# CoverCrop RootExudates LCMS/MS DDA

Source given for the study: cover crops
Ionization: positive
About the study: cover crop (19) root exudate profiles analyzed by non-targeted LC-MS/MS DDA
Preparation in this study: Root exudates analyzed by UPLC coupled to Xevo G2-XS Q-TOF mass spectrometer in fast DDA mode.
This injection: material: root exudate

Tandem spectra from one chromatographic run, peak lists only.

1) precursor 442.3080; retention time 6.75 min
398.226 : 999
362.247 : 359
399.218 : 126
117.092 : 123
399.233 : 122
400.220 : 58
59.048 : 48
363.255 : 45
175.138 : 44
379.260 : 39
112.114 : 38
236.934 : 34
301.198 : 33
442.302 : 33
99.051 : 28
264.186 : 28
280.208 : 28
130.068 : 27
233.171 : 27
238.289 : 27
366.180 : 27
383.299 : 27
290.185 : 25
403.165 : 24
277.163 : 24
81.073 : 23
204.111 : 23
342.244 : 23
196.168 : 23
343.230 : 22
402.258 : 22
95.085 : 21
284.164 : 21
425.302 : 21
319.016 : 21
363.242 : 21

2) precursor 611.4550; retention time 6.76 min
410.341 : 999
297.256 : 684
593.472 : 648
414.326 : 444
341.238 : 351
198.148 : 268
341.254 : 263
409.352 : 248
228.161 : 243
553.352 : 228
594.479 : 224
411.337 : 203
594.457 : 192
593.351 : 191
342.253 : 176
296.281 : 174
228.170 : 158
397.311 : 157
494.663 : 146
481.394 : 144
480.382 : 140
445.253 : 139
254.217 : 138
114.093 : 136
333.223 : 134
296.256 : 129
609.300 : 126
427.390 : 124
593.447 : 123
278.180 : 121
538.847 : 121
594.393 : 121
431.796 : 119

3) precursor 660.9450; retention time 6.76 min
587.157 : 999
621.179 : 863
438.800 : 726
615.255 : 715
356.233 : 670
229.049 : 624
487.787 : 556
546.089 : 534
544.211 : 511
396.332 : 465
114.091 : 443
592.721 : 443
264.187 : 431
621.230 : 431
574.813 : 420
374.161 : 409
563.376 : 397
547.429 : 375
653.442 : 375
166.122 : 363
332.167 : 363
604.403 : 363
428.719 : 352
555.434 : 352
502.260 : 341
268.173 : 329
535.122 : 329
623.861 : 318

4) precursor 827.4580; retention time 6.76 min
827.462 : 999
517.242 : 27
616.405 : 21
664.254 : 20
423.091 : 17
715.812 : 17
497.239 : 16
179.119 : 14
546.213 : 13
499.152 : 12
365.200 : 12
819.444 : 12
188.067 : 12
493.217 : 11
656.288 : 10
572.225 : 10
810.464 : 10
198.106 : 10
762.399 : 10
519.182 : 9
463.245 : 9
477.270 : 9
529.421 : 9
616.288 : 9
663.923 : 9
442.162 : 8
608.202 : 8
778.405 : 8
522.761 : 8
634.159 : 8
811.437 : 8
498.281 : 8
745.171 : 8
758.211 : 8

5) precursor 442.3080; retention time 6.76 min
398.227 : 999
362.247 : 304
117.092 : 262
399.234 : 229
400.220 : 98
59.051 : 82
243.151 : 56
363.262 : 54
363.247 : 50
288.207 : 44
175.142 : 40
247.105 : 40
181.111 : 40
261.083 : 38
220.183 : 35
284.199 : 33
316.191 : 33
337.259 : 31
182.161 : 30
260.081 : 29
191.073 : 28
280.207 : 28
378.320 : 28
105.040 : 26
172.145 : 25
218.087 : 25
131.122 : 24
218.131 : 24
159.115 : 23
227.189 : 23
342.249 : 23
425.326 : 23
415.207 : 23
263.094 : 22
380.297 : 22
97.067 : 20

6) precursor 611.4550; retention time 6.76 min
410.340 : 999
341.246 : 768
593.465 : 740
228.159 : 333
397.301 : 255
340.264 : 235
254.216 : 219
227.180 : 175
414.344 : 174
593.270 : 159
114.099 : 154
553.195 : 154
479.423 : 152
594.479 : 123
427.363 : 121
358.276 : 116
298.251 : 114
342.247 : 114
562.478 : 112
462.242 : 109
484.189 : 109
351.221 : 107
512.225 : 107
226.121 : 103
281.328 : 101
473.091 : 101
221.087 : 98
413.147 : 96
226.096 : 92
520.165 : 92

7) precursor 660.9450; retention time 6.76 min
613.139 : 999
420.313 : 954
643.324 : 839
614.911 : 689
610.058 : 643
229.126 : 586
434.272 : 574
620.250 : 563
224.092 : 540
496.723 : 540
407.113 : 528
621.220 : 528
331.169 : 527
331.242 : 494
528.823 : 482
550.352 : 482
223.114 : 448
574.098 : 448
627.328 : 448
476.084 : 437
145.050 : 425
506.002 : 425
360.170 : 413
498.105 : 413
342.722 : 402
378.112 : 402
210.153 : 379
450.680 : 379
607.311 : 379
653.465 : 379
249.072 : 356
557.132 : 356

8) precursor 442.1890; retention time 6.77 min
398.227 : 999
362.250 : 304
399.239 : 160
399.222 : 68
260.085 : 38
363.262 : 30
363.244 : 28
117.099 : 25
117.089 : 23
135.123 : 21

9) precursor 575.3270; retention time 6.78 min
422.319 : 999
532.154 : 868
155.133 : 530
486.228 : 492
493.929 : 476
197.087 : 469
294.199 : 453
304.750 : 446
498.363 : 384
374.809 : 376
547.794 : 376
276.724 : 346
375.153 : 338
494.265 : 323
114.097 : 315
394.193 : 315
205.192 : 307
490.100 : 307
225.104 : 300
544.300 : 300
324.178 : 292
302.731 : 284
114.087 : 277
535.140 : 277
435.324 : 269
416.214 : 261
264.005 : 254
266.215 : 254
324.117 : 254
364.274 : 254
404.161 : 254
123.114 : 246
495.721 : 246
149.027 : 238
365.046 : 238
504.245 : 238

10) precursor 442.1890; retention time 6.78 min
398.227 : 999
362.253 : 465
399.236 : 165
363.259 : 59
363.245 : 58
260.085 : 53
211.112 : 32
210.151 : 32
184.165 : 26
383.149 : 26
59.048 : 22
117.091 : 22
104.078 : 21
384.169 : 21

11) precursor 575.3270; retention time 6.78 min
114.092 : 999
381.217 : 852
314.183 : 733
322.254 : 733
277.199 : 632
313.183 : 623
89.067 : 596
280.223 : 550
397.327 : 486
554.885 : 449
350.177 : 431
289.187 : 403
281.127 : 394
354.171 : 367
73.027 : 339
384.189 : 339
510.047 : 339
393.810 : 321
503.331 : 321
552.430 : 312
558.173 : 312
350.723 : 303
353.287 : 303
450.296 : 303
289.110 : 302
302.166 : 293
437.239 : 284
495.227 : 284
531.277 : 284

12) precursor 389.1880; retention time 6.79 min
348.158 : 999
389.184 : 235
223.118 : 220
114.095 : 216
121.066 : 216
149.024 : 192
203.850 : 189
307.008 : 158
329.224 : 153
149.101 : 148
315.182 : 127
99.049 : 125
242.130 : 122
100.111 : 113
239.151 : 110
203.120 : 105
347.238 : 105
316.134 : 103
212.121 : 101
149.107 : 93
353.197 : 86
278.095 : 84
290.974 : 84
245.190 : 81
276.164 : 81
219.107 : 79
237.137 : 79
347.221 : 79
248.250 : 77
205.127 : 74
241.128 : 74
155.074 : 72
210.140 : 70
254.263 : 70
261.126 : 70
123.049 : 67

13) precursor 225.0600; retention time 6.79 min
197.096 : 999
154.080 : 428
182.075 : 272
153.072 : 182
207.033 : 109
198.102 : 98
169.099 : 79
129.075 : 74
198.113 : 69
152.059 : 62
169.108 : 61
97.972 : 60
141.069 : 51
167.088 : 51
128.065 : 37
181.066 : 36
87.051 : 34
148.072 : 32
207.123 : 32
208.040 : 32
167.097 : 31
198.090 : 30
192.099 : 30
193.008 : 30
192.089 : 29
142.074 : 29
211.075 : 28
207.045 : 28
191.001 : 27
168.054 : 27
165.068 : 26
151.061 : 25
98.050 : 24
98.968 : 24
99.970 : 24
129.066 : 23

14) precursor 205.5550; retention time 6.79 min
149.024 : 999
121.030 : 569
164.067 : 181
178.084 : 160
65.039 : 152
190.077 : 118
148.090 : 113
189.069 : 90
179.089 : 87
191.080 : 81
165.111 : 72
177.076 : 72
165.066 : 67
161.096 : 66
203.101 : 66
91.055 : 60
143.053 : 59
202.076 : 54
191.069 : 54
161.060 : 45
179.098 : 41
79.057 : 40
119.086 : 40
122.975 : 40
102.044 : 37
130.048 : 36
134.059 : 34
115.056 : 31
192.090 : 30
164.054 : 27
83.086 : 26
93.031 : 26
192.074 : 26
106.068 : 25
124.081 : 25
148.072 : 25

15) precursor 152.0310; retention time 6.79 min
126.050 : 999
150.048 : 659
70.993 : 625
69.993 : 617
97.959 : 548
102.049 : 540
79.058 : 494
80.029 : 377
126.042 : 377
98.061 : 360
127.055 : 325
77.043 : 291
92.050 : 283
107.093 : 223
109.082 : 223
99.950 : 206
69.075 : 197
90.035 : 188
98.953 : 171
110.068 : 171
134.001 : 171
124.964 : 163
125.046 : 163
58.067 : 154
70.946 : 154
92.063 : 154

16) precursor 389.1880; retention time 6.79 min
348.159 : 999
349.165 : 445
329.167 : 415
137.993 : 305
389.189 : 292
196.131 : 219
223.114 : 219
304.250 : 219
109.107 : 207
241.120 : 200
89.062 : 192
249.204 : 189
338.793 : 189
353.192 : 185
126.093 : 177
248.156 : 177
119.053 : 174
349.135 : 166
191.170 : 162
238.134 : 160
239.144 : 158
279.181 : 155
132.081 : 147
170.157 : 143
197.135 : 143
266.179 : 143
299.050 : 136
121.059 : 130
292.065 : 128
124.090 : 124
155.129 : 124
331.134 : 124
380.306 : 124
223.123 : 121
254.244 : 121
269.096 : 117

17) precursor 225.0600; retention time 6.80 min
197.100 : 999
197.091 : 281
154.080 : 251
191.003 : 222
153.071 : 143
182.078 : 114
182.070 : 104
154.088 : 99
141.077 : 96
167.087 : 94
119.093 : 81
207.031 : 73
113.946 : 70
152.063 : 58
169.107 : 57
107.091 : 57
180.087 : 57
198.102 : 56
169.100 : 54
101.954 : 53
124.895 : 51
185.036 : 50
207.041 : 50
128.068 : 46
152.073 : 45
209.022 : 45
209.041 : 45
115.055 : 40
166.088 : 40
98.967 : 38
134.100 : 35
164.973 : 35
192.015 : 35
131.072 : 32
184.044 : 32
189.025 : 32

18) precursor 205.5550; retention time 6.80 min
149.025 : 999
121.030 : 685
164.067 : 185
189.068 : 176
93.037 : 122
191.078 : 121
190.071 : 120
91.056 : 90
65.040 : 89
192.092 : 76
165.071 : 65
107.055 : 56
112.087 : 55
65.045 : 54
124.078 : 51
179.086 : 49
104.056 : 47
143.082 : 44
180.081 : 44
191.087 : 41
83.066 : 39
97.955 : 37
159.118 : 36
106.025 : 33
106.075 : 33
151.054 : 33
152.068 : 33
191.095 : 33
192.061 : 32
124.094 : 31
115.059 : 29
123.099 : 29
176.072 : 29
93.027 : 28
93.069 : 28
105.025 : 28

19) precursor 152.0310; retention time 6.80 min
127.056 : 999
126.046 : 736
150.043 : 505
124.966 : 483
126.957 : 449
126.059 : 426
57.935 : 415
58.065 : 326
92.052 : 326
126.963 : 292
98.969 : 292
134.004 : 269
135.027 : 258
80.053 : 247
107.067 : 213
110.032 : 213
150.055 : 213
84.081 : 202
93.059 : 202
106.059 : 202
124.932 : 202
138.982 : 202

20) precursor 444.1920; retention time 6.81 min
278.192 : 999
400.229 : 307
296.207 : 90
279.196 : 86
362.248 : 80
401.223 : 80
273.159 : 57
364.273 : 48
263.167 : 42
264.177 : 38
439.393 : 36
408.343 : 34
353.242 : 31
427.246 : 31
55.056 : 30
401.251 : 30
262.083 : 30
339.272 : 29
276.100 : 28
114.094 : 27

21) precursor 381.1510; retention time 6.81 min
340.159 : 999
284.087 : 470
340.173 : 385
175.077 : 369
126.128 : 245
157.106 : 219
341.172 : 181
363.176 : 169
189.086 : 153
175.069 : 124
300.201 : 123
290.214 : 120
339.160 : 98
282.198 : 94
148.118 : 93
126.137 : 93
189.094 : 87
223.121 : 69
209.076 : 66
346.157 : 66
268.143 : 65
84.085 : 61
188.084 : 61
254.219 : 59
249.094 : 58
285.098 : 57
354.137 : 55
257.174 : 54
281.083 : 54
161.052 : 51
279.087 : 51
341.219 : 51
112.049 : 48
282.148 : 46
133.035 : 41
363.226 : 40

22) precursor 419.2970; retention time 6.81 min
184.170 : 999
210.151 : 684
114.095 : 648
114.088 : 593
198.156 : 376
100.112 : 376
114.102 : 300
228.163 : 288
166.127 : 273
279.207 : 208
309.262 : 197
213.202 : 197
419.301 : 187
324.249 : 170
283.249 : 157
337.241 : 157
121.105 : 153
265.231 : 146
402.254 : 134
301.283 : 130
366.309 : 126
262.214 : 122
402.298 : 115
223.157 : 115
96.080 : 107
293.158 : 99
361.979 : 95
170.158 : 92
184.134 : 92
201.194 : 92
261.153 : 92
334.082 : 92
196.169 : 92
379.297 : 90
182.149 : 87

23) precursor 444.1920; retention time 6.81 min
278.191 : 999
400.225 : 375
362.249 : 271
279.204 : 92
363.134 : 80
345.229 : 76
282.167 : 71
279.186 : 69
296.209 : 58
163.159 : 54
401.232 : 51
429.210 : 51
137.105 : 49
371.181 : 48
391.315 : 44
386.197 : 41
246.047 : 40
99.045 : 38
156.131 : 38
363.254 : 38
426.200 : 37
210.083 : 35
403.155 : 35
349.191 : 35
323.237 : 34
114.089 : 32
170.117 : 31
284.828 : 30
297.201 : 30
144.073 : 30
236.152 : 30
296.192 : 30
306.116 : 30
363.274 : 29
194.105 : 29
416.223 : 29

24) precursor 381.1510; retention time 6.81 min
340.159 : 999
340.174 : 373
175.077 : 282
284.093 : 226
189.091 : 194
157.101 : 194
341.159 : 140
126.127 : 130
341.175 : 129
339.161 : 102
257.157 : 84
266.289 : 69
95.084 : 61
100.113 : 59
112.111 : 55
339.144 : 52
216.114 : 48
225.158 : 48
300.194 : 48
212.110 : 47
211.116 : 44
254.201 : 41
166.130 : 39
345.164 : 39
284.080 : 38
161.060 : 37
285.095 : 37
363.163 : 37
95.073 : 36
363.178 : 36
283.164 : 36
201.085 : 34
226.156 : 34
227.111 : 34
255.097 : 34
282.051 : 34

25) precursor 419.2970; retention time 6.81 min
114.093 : 999
184.174 : 610
419.298 : 227
210.148 : 194
196.168 : 166
155.131 : 156
198.148 : 140
228.169 : 115
220.186 : 113
280.243 : 111
234.213 : 99
196.179 : 95
211.153 : 85
266.226 : 85
280.211 : 85
112.112 : 76
209.171 : 76
326.288 : 74
137.073 : 71
337.095 : 71
229.160 : 69
71.091 : 67
384.269 : 67
397.321 : 66
211.115 : 65
237.140 : 65
185.175 : 60
303.130 : 60
379.147 : 60
148.125 : 60
101.121 : 59
102.078 : 59
308.172 : 59
185.109 : 58
402.246 : 58
100.114 : 57

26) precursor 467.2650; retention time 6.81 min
114.095 : 999
266.226 : 493
341.255 : 412
450.256 : 380
310.160 : 374
421.282 : 374
209.163 : 371
268.212 : 369
297.252 : 342
185.100 : 326
431.243 : 321
155.131 : 310
184.178 : 310
196.163 : 293
276.722 : 289
339.197 : 283
425.254 : 283
96.088 : 278
180.146 : 278
166.127 : 267
114.086 : 260
284.106 : 257
322.241 : 257
319.196 : 241
320.210 : 241
450.307 : 235
210.146 : 230
298.204 : 230
209.131 : 229
326.281 : 225
345.156 : 225
226.201 : 215
112.113 : 214
207.071 : 214
303.221 : 209
385.224 : 209

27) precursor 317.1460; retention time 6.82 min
243.104 : 999
281.154 : 821
299.165 : 665
205.087 : 529
169.068 : 430
251.143 : 420
143.050 : 217
187.076 : 195
282.156 : 157
143.087 : 155
183.085 : 153
277.140 : 143
207.080 : 143
221.082 : 136
263.142 : 133
129.072 : 130
299.199 : 128
163.073 : 125
219.105 : 122
225.092 : 110
251.155 : 98
213.093 : 97
173.060 : 95
244.108 : 90
169.105 : 90
261.117 : 88
197.099 : 79
203.073 : 77
206.090 : 69
261.103 : 67
252.149 : 64
300.166 : 63
181.105 : 63
257.118 : 61
171.081 : 61
115.055 : 61

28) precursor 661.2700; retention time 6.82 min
485.252 : 999
486.258 : 178
574.262 : 21

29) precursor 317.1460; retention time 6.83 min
281.154 : 999
243.102 : 776
299.165 : 776
205.086 : 579
251.142 : 492
169.065 : 462
187.077 : 323
143.085 : 242
261.114 : 209
299.203 : 193
163.074 : 183
129.070 : 179
207.085 : 160
173.061 : 144
282.160 : 144
257.119 : 139
277.142 : 134
300.170 : 127
143.051 : 122
203.070 : 108
244.108 : 108
251.156 : 104
219.104 : 104
237.171 : 101
213.092 : 100
170.069 : 97
221.090 : 97
207.078 : 95
143.059 : 85
183.082 : 81
188.084 : 80
95.090 : 77
195.083 : 76
221.078 : 76
206.091 : 74
263.153 : 69

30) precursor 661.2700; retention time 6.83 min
485.252 : 999
486.261 : 175
486.242 : 53
511.162 : 29

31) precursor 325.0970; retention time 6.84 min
308.168 : 999
250.162 : 801
278.154 : 568
264.176 : 453
262.157 : 437
296.166 : 420
290.156 : 383
227.092 : 300
280.172 : 257
247.141 : 216
272.153 : 214
275.134 : 173
195.102 : 172
227.104 : 166
194.101 : 163
194.094 : 156
278.167 : 152
224.112 : 147
272.140 : 130
250.147 : 129
220.116 : 104
248.146 : 102
247.131 : 99
262.169 : 96
251.166 : 94
234.126 : 93
149.140 : 88
169.100 : 86
223.089 : 82
251.094 : 81
208.121 : 72
263.127 : 67
182.087 : 66
308.190 : 65
263.137 : 64
121.065 : 64

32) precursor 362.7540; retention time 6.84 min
114.092 : 999
170.163 : 300
196.171 : 295
93.074 : 282
184.178 : 279
184.168 : 242
100.116 : 226
182.155 : 206
209.171 : 202
254.212 : 197
213.212 : 174
210.170 : 172
263.145 : 163
322.164 : 161
126.089 : 150
121.111 : 137
88.111 : 135
276.233 : 135
111.043 : 129
280.204 : 127
166.127 : 125
213.199 : 124
98.096 : 117
88.116 : 109
227.183 : 106
280.115 : 106
141.113 : 102
149.106 : 98
210.157 : 98
131.124 : 95
255.255 : 93
197.168 : 91
166.119 : 82
185.177 : 78
199.169 : 74
167.078 : 72

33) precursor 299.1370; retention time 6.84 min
225.124 : 999
213.128 : 994
225.134 : 854
281.167 : 854
281.148 : 771
199.115 : 599
159.080 : 587
145.101 : 548
207.118 : 529
211.113 : 528
207.094 : 502
157.062 : 452
158.115 : 447
95.087 : 426
281.206 : 392
198.093 : 371
141.080 : 365
135.121 : 360
201.092 : 356
223.110 : 345
197.142 : 340
243.135 : 315
207.080 : 310
284.178 : 305
263.148 : 294
187.078 : 289
194.114 : 289
217.094 : 289
131.085 : 279
213.145 : 274
197.098 : 273
158.068 : 269
210.146 : 269
238.137 : 269
251.105 : 252
213.087 : 238

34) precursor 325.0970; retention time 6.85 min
308.166 : 999
250.162 : 848
278.155 : 822
290.156 : 779
262.160 : 547
264.177 : 358
227.095 : 287
280.164 : 274
194.097 : 252
296.163 : 204
262.172 : 168
280.181 : 128
195.104 : 120
247.144 : 117
233.118 : 111
272.139 : 96
248.151 : 93
196.076 : 92
234.125 : 89
208.110 : 83
247.131 : 82
232.118 : 79
293.146 : 69
207.106 : 67
211.107 : 67
223.098 : 62
196.119 : 62
219.108 : 60
210.090 : 58
260.156 : 56
308.141 : 54
235.136 : 54
237.116 : 53
275.127 : 52
269.133 : 52
224.118 : 49

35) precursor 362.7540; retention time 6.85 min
114.089 : 999
114.096 : 719
138.127 : 551
280.208 : 420
167.129 : 324
115.097 : 300
166.119 : 294
210.146 : 291
100.116 : 282
322.260 : 281
213.208 : 264
121.101 : 254
96.083 : 214
166.129 : 214
196.178 : 207
301.244 : 201
227.186 : 187
138.133 : 176
268.227 : 174
305.136 : 174
323.132 : 174
184.174 : 173
83.084 : 170
185.175 : 170
247.091 : 170
97.044 : 167
210.159 : 164
219.177 : 157
280.223 : 157
213.196 : 157
243.174 : 154
182.161 : 150
191.139 : 144
346.168 : 144
180.137 : 140
267.113 : 140

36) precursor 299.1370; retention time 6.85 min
225.129 : 999
159.085 : 870
199.116 : 692
157.068 : 634
212.119 : 634
109.105 : 544
187.110 : 544
211.089 : 538
197.096 : 532
187.120 : 510
169.108 : 495
143.084 : 478
214.127 : 461
85.070 : 455
284.041 : 448
281.157 : 447
213.094 : 445
213.139 : 442
129.068 : 429
170.089 : 423
168.056 : 384
213.129 : 382
224.123 : 359
281.051 : 359
237.095 : 346
235.148 : 345
156.092 : 335
210.108 : 332
159.077 : 329
211.116 : 312
185.097 : 302
254.173 : 301
234.107 : 295
157.107 : 282
228.112 : 275
242.182 : 275

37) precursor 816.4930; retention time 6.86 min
816.495 : 999
133.087 : 343
799.474 : 225
800.479 : 151
121.068 : 111
177.112 : 108
89.060 : 92
165.091 : 75
209.118 : 70
221.144 : 55
131.068 : 45
265.158 : 40
309.191 : 27
221.137 : 27
147.084 : 26
429.259 : 24
93.074 : 22
135.084 : 21
210.119 : 20
211.133 : 20
353.223 : 19
353.212 : 18
807.545 : 18
219.122 : 17
117.094 : 17
561.318 : 16
255.167 : 16
385.231 : 16
87.041 : 15
442.275 : 15
209.130 : 15
210.128 : 15
113.057 : 15
87.047 : 14
310.199 : 14
176.098 : 13

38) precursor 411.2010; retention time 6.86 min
297.040 : 999
149.024 : 860
189.054 : 436
355.082 : 435
370.173 : 197
189.063 : 192
207.062 : 155
114.094 : 114
342.105 : 104
121.064 : 102
207.071 : 82
411.204 : 81
133.038 : 71
165.089 : 62
268.215 : 60
307.208 : 60
155.135 : 49
121.026 : 45
223.101 : 44
258.076 : 44
113.022 : 43
166.154 : 43
166.089 : 43
211.155 : 43
359.223 : 42
363.143 : 42
302.041 : 41
267.151 : 39
261.149 : 38
206.127 : 37
177.113 : 34

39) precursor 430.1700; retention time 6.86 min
149.024 : 999
207.066 : 966
297.040 : 332
265.110 : 276
355.086 : 227
189.056 : 170
114.091 : 71
114.098 : 47
189.064 : 47
112.115 : 27
210.156 : 24
208.068 : 24
268.231 : 22
413.122 : 20

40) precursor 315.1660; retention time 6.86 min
211.115 : 999
169.105 : 285
227.107 : 266
157.107 : 217
223.114 : 213
214.137 : 181
155.065 : 156
279.176 : 156
147.090 : 141
194.112 : 132
210.140 : 132
251.181 : 129
105.075 : 127
169.070 : 127
183.133 : 125
133.099 : 123
209.128 : 122
199.118 : 121
229.122 : 116
246.143 : 116
264.145 : 115
261.171 : 112
287.218 : 110
55.058 : 105
299.205 : 105
175.093 : 103
155.089 : 101
212.116 : 101
297.199 : 98
201.091 : 97
226.130 : 94
254.164 : 94
258.095 : 92
175.077 : 89
241.124 : 88
282.165 : 88
